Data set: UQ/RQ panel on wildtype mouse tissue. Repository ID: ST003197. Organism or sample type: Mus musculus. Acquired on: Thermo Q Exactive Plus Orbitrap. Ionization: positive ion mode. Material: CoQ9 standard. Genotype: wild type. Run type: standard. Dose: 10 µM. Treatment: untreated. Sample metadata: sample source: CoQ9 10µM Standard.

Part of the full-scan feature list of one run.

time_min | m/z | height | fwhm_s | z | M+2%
0.01 | 663.5 | 9.3e4 | 1 | - | -
0.11 | 627.5 | 4.3e4 | 3 | - | -
0.12 | 663.5 | 7.2e4 | 3 | - | -
0.19 | 663.5 | 7.6e4 | 1 | - | -
0.27 | 664.5 | 4.7e4 | 19 | - | -
0.27 | 663.5 | 8.1e4 | 2 | - | -
0.29 | 663.5 | 5.2e4 | 1 | - | -
0.31 | 663.5 | 7.4e4 | 1 | - | -
0.43 | 627.5 | 4.7e4 | 19 | - | -
0.45 | 627.5 | 5.5e4 | 1 | - | -
0.45 | 760.6 | 3.4e4 | 2 | - | -
0.46 | 663.5 | 9.3e4 | 3 | - | -
0.46 | 647.5 | 4.2e4 | 1 | 1 | -
0.47 | 760.6 | 3.8e4 | 1 | 1 | 23
0.48 | 608.4 | 3.2e4 | 1 | 1 | -
0.48 | 663.5 | 9.2e4 | 1 | - | -
0.50 | 664.5 | 6.8e4 | 4 | - | -
0.52 | 627.5 | 4.6e4 | 1 | - | -
0.54 | 627.5 | 5.4e4 | 1 | - | -
0.56 | 741.5 | 3.5e4 | 4 | 1 | 19
0.64 | 616.5 | 4.6e4 | 1 | - | -
0.64 | 663.5 | 4.0e4 | 1 | - | -
0.65 | 663.5 | 4.4e4 | 4 | - | -
0.65 | 627.5 | 4.5e4 | 8 | - | -
0.66 | 616.5 | 7.4e4 | 2 | 1 | 10
0.69 | 674.5 | 5.4e4 | 1 | 1 | 14
0.70 | 674.5 | 5.4e4 | 1 | 1 | 14
0.72 | 732.5 | 3.3e4 | 3 | 1 | 22
0.74 | 663.5 | 4.5e4 | 2 | - | -
0.85 | 663.5 | 6.5e4 | 2 | - | -
0.85 | 647.5 | 3.8e4 | 2 | 1 | 19
0.87 | 773.5 | 7.4e5 | 1 | 1 | 6
0.87 | 770.5 | 1.5e5 | 1 | - | -
0.87 | 768.5 | 1.1e6 | 1 | - | -
0.87 | 753.5 | 8.1e4 | 1 | - | -
0.87 | 627.5 | 4.7e4 | 9 | - | -
0.88 | 773.5 | 1.4e6 | 0 | - | -
0.88 | 775.5 | 1.8e5 | 1 | 1 | -
0.88 | 751.5 | 7.0e5 | 2 | 1 | 16
0.88 | 824.6 | 4.7e4 | 2 | 1 | 19
